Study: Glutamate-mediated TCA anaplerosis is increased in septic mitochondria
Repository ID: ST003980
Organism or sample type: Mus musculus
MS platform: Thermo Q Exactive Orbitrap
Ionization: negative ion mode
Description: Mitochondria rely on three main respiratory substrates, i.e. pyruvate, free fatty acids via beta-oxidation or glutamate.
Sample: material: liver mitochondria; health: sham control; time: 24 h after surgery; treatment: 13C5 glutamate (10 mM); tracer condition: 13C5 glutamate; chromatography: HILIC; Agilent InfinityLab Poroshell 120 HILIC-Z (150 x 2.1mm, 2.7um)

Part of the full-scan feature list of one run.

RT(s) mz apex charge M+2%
525 257.022 2.3e5 - -
525 113.025 2.1e5 - -
525 229.084 4.7e5 1 -
526 154.929 7.1e5 - -
526 146.046 6.2e5 - -
526 124.992 3.6e5 - -
526 156.926 2.1e5 - -
526 321.233 2.1e5 1 32
526 298.144 4.4e5 1 33
526 192.959 2.5e5 - -
526 366.106 2.0e5 - -
527 197.809 4.2e6 1 49
527 195.812 3.2e6 1 -
527 119.035 1.0e6 1 -
527 233.079 8.1e5 1 -
527 272.156 5.2e5 1 62
527 201.803 4.3e5 - -
527 132.947 3.7e5 - -
527 160.843 3.4e5 - -
527 176.057 3.1e5 - -
527 162.840 3.1e5 - -
527 330.134 2.3e5 - -
527 193.816 2.0e5 - -
528 134.895 1.6e6 - -
528 92.928 1.2e6 - -
528 72.943 8.7e5 - -
528 94.925 8.4e5 - -
528 70.946 8.1e5 - -
528 136.892 5.2e5 - -
528 200.099 4.7e5 - -
528 202.096 3.1e5 - -
528 203.068 2.7e5 - -
528 74.940 2.3e5 - -
528 374.087 2.6e6 1 34
528 89.025 2.5e6 - -
528 176.982 2.6e5 - -
529 265.113 2.8e5 - -
529 133.052 5.1e6 - -
529 377.087 2.1e6 1 31
529 116.973 1.0e6 - -
